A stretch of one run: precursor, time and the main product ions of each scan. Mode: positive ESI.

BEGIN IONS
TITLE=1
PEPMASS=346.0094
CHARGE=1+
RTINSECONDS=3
70.0654 188
72.9374 61
90.9480 53
99.9481 57
112.0996 999
114.9353 57
116.9508 78
148.9773 47
302.0182 309
346.0114 60
END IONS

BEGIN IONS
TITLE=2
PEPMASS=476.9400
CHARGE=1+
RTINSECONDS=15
80.9480 79
96.9219 921
98.9191 137
112.8957 139
134.0325 999
140.0684 82
244.8707 74
250.0800 731
403.0073 308
418.9810 533
END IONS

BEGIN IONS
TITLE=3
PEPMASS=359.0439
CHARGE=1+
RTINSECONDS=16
62.9821 86
132.0032 84
199.9905 185
204.0244 128
255.0328 78
257.0483 75
269.0482 507
287.0586 161
301.0380 128
359.0439 999
END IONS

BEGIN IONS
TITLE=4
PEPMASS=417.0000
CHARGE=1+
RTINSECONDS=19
80.9480 43
199.9905 327
255.0332 90
323.0208 83
359.0438 103
381.0257 999
END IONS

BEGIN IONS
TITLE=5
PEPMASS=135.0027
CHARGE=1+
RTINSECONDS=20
63.0069 52
89.0222 87
91.0542 999
92.0591 84
118.0652 40
119.0492 528
135.0026 55
END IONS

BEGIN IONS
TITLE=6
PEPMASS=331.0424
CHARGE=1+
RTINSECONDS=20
56.9652 461
164.0230 129
199.0753 247
217.0860 122
225.0547 657
243.0652 748
261.0756 162
269.0442 387
287.0547 999
305.0652 319
END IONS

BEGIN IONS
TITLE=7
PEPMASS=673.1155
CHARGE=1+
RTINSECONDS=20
199.9902 85
204.0237 92
247.0671 56
279.0555 46
315.0792 679
316.0811 43
337.0615 999
381.0259 314
END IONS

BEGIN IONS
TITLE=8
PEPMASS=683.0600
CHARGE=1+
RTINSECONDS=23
72.0811 47
178.0095 48
268.0519 53
315.0791 999
316.0832 104
337.0510 83
390.9838 282
408.9843 100
625.7703 60
683.0601 72
END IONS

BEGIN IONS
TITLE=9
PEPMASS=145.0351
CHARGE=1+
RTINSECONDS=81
84.9597 156
97.0074 108
118.0651 266
122.0192 999
END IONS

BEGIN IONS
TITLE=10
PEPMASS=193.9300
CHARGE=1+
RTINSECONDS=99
58.0656 290
135.0440 999
188.9245 57
END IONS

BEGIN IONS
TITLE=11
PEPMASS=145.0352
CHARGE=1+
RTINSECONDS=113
84.9598 164
97.0075 105
122.0192 999
END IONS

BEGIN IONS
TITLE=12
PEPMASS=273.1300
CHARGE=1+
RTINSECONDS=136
58.0656 230
232.9272 57
273.1306 999
END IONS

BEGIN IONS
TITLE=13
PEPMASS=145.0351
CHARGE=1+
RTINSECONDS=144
84.9598 132
97.0077 105
122.0192 999
END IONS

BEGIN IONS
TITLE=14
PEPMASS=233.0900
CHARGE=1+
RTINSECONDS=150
60.0448 116
84.9595 45
120.0442 142
146.0600 999
174.0549 822
END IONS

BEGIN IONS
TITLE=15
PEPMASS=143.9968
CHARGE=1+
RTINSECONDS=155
84.9598 999
97.0077 204
102.9703 256
120.0237 532
120.9808 123
122.0193 789
END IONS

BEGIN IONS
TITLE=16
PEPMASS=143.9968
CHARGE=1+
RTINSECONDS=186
56.9651 46
84.9597 999
97.0076 248
102.9702 235
120.0235 473
120.9809 114
121.9661 64
122.0191 838
END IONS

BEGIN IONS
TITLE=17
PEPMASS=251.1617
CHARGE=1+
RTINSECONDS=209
57.0089 36
229.0761 56
247.0847 55
248.2440 46
251.1606 999
END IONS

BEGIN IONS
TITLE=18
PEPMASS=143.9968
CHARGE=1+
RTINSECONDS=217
79.0180 87
84.9598 983
88.0232 82
97.0076 248
102.9703 211
120.0236 532
120.9806 90
121.9661 124
122.0192 999
END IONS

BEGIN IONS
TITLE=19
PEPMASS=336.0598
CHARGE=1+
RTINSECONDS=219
318.2097 216
330.2807 175
336.0619 999
END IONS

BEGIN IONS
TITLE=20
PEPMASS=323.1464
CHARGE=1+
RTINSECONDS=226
66.0949 47
254.9766 56
264.9874 126
323.1464 999
END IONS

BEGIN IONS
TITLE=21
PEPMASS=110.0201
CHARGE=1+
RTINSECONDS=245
67.0544 76
77.9989 46
81.0701 49
87.0041 999
96.0092 156
END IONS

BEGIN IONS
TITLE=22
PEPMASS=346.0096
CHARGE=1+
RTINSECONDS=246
70.0654 180
72.9374 106
90.9478 95
112.0995 999
116.9507 89
132.9457 79
157.0060 77
174.0082 84
243.0057 98
302.0189 340
END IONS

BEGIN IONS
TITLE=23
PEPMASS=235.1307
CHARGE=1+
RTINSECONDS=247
102.0547 218
107.0582 63
151.0750 112
189.0436 139
193.9295 99
199.9358 66
211.9406 139
225.8020 78
235.1305 999
END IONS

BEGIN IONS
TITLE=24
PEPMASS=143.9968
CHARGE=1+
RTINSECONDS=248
60.9580 74
79.0180 102
84.9598 847
88.0232 59
97.0076 206
102.9702 190
120.0236 509
120.9808 84
121.9662 144
122.0192 999
END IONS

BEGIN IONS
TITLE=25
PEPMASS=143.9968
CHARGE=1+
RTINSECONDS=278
60.9580 82
62.9294 118
79.0182 184
84.9598 800
88.0232 93
97.0077 209
102.9705 143
120.0236 378
121.9661 647
122.0192 999
END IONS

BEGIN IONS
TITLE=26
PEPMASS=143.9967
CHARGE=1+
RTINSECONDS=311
62.9294 147
79.0181 127
84.9598 549
88.0232 127
97.0075 107
102.9701 120
120.0235 236
120.9649 107
121.9662 999
122.0192 732
END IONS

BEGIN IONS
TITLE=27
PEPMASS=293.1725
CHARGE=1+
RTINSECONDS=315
50.9973 62
66.9201 53
132.0652 448
160.0602 595
293.1717 999
END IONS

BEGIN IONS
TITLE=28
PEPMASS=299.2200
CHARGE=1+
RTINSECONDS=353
53.9508 31
56.0635 33
59.9507 37
66.0686 40
70.0656 50
112.0994 326
130.0937 38
268.1994 42
282.2784 212
299.2188 999
END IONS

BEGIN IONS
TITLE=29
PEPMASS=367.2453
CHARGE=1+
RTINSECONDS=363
231.0238 28
242.7742 28
264.9879 128
308.9268 34
324.0020 59
367.2455 999
END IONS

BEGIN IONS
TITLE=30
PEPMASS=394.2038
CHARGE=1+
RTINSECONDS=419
72.9184 41
88.9687 47
350.8127 63
351.1598 117
353.1765 485
371.1886 999
372.1915 70
END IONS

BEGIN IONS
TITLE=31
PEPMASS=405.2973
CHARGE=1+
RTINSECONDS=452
117.0920 60
261.9113 93
281.1194 286
283.1354 81
301.1464 999
319.1562 780
324.1622 141
342.1763 87
348.8938 77
405.2954 312
END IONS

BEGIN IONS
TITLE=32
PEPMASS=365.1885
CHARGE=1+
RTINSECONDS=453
72.9374 71
279.1037 123
281.1196 257
283.1337 121
297.1155 86
299.1299 272
301.1456 999
302.1505 88
319.1565 896
337.1666 70
END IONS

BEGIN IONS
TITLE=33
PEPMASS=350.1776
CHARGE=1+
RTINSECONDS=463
72.9372 130
206.0408 40
305.1205 49
307.1347 442
308.1386 88
309.1505 891
310.1545 70
325.1467 86
327.1615 999
328.1660 42
END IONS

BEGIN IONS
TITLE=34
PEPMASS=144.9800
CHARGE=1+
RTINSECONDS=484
62.9294 200
103.9556 106
121.9661 999
END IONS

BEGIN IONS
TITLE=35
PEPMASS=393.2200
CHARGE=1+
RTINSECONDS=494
307.1352 147
309.1502 243
311.1665 220
327.1604 184
329.1771 999
330.1790 48
347.1878 534
352.1941 47
END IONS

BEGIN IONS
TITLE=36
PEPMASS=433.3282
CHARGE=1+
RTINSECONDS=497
307.1338 93
309.1505 154
311.1660 95
327.1606 94
328.1813 64
329.1768 999
347.1871 487
388.1892 69
415.3554 58
433.3243 615
END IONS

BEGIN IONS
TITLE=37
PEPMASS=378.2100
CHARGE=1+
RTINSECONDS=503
72.9373 47
335.1664 414
336.1738 42
337.1824 788
338.1846 70
353.1755 41
355.1928 999
356.1952 60
END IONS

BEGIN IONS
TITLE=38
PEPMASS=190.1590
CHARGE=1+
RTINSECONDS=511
83.0682 38
123.0655 41
149.0234 649
173.0810 40
190.1589 999
END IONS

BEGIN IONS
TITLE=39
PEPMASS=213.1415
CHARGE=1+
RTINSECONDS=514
88.0757 102
90.9032 118
129.0480 80
131.9298 412
145.0430 118
149.9404 999
167.9512 70
172.9564 68
213.1419 261
END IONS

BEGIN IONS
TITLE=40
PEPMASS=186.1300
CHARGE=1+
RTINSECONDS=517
88.0214 147
120.9649 49
121.9668 81
122.9643 148
181.1568 34
186.1274 999
END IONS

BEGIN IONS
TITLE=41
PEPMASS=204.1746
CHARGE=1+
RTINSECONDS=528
72.9374 37
112.9668 23
113.9637 504
131.9742 248
154.9902 45
187.1481 42
204.1747 999
END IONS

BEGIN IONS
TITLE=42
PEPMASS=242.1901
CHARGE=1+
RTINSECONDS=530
171.9228 34
184.8880 51
242.1906 999
END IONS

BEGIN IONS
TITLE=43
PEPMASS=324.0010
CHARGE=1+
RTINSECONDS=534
107.0578 63
158.9592 107
181.9506 67
196.9988 70
198.9536 112
212.9703 164
238.0000 75
251.9811 73
264.9879 999
324.0020 210
END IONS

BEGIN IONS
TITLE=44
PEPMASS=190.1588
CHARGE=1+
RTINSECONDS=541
149.0235 163
151.1754 21
190.1588 999
END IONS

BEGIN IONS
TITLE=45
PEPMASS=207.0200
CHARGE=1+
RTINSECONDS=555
80.9477 79
113.9634 70
115.9641 999
133.9745 426
165.9910 68
184.0007 144
END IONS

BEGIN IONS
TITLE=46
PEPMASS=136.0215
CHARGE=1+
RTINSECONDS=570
107.0858 57
136.0216 999
END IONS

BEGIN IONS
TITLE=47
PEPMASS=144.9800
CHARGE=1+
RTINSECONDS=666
62.9294 162
103.9556 110
121.9662 999
END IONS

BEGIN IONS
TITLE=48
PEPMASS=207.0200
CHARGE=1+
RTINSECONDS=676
115.9641 999
133.9747 347
165.9919 75
184.0017 131
END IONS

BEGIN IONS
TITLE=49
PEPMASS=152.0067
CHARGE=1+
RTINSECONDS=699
78.9990 47
88.0043 999
89.0017 79
97.0095 603
100.0139 151
111.0199 124
115.9641 158
133.9743 166
138.9797 53
END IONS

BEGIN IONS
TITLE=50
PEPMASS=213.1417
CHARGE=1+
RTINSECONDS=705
90.9033 81
129.0479 227
131.0270 56
131.9299 241
145.0428 344
149.9404 679
179.0999 91
195.1314 232
197.1099 71
213.1414 999
END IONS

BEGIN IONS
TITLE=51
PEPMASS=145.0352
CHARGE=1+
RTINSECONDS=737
62.9295 59
84.9598 113
97.0076 104
121.9662 339
122.0192 999
END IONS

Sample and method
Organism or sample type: Rattus norvegicus
Instrument: Q Exactive
Preparation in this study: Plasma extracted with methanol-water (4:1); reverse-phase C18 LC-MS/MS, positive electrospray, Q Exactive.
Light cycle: normal light-dark
Time: day 60
Method: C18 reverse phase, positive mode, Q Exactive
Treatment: control diet
Strain: Sprague-Dawley
Extract: methanol-water (4:1)
Material: blood plasma
Latitude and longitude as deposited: 40.10 N, 102.50 W
Project: ONR Primary - Rat - plasma
Keywords: GNPS, ONR, sleep, metabolomics
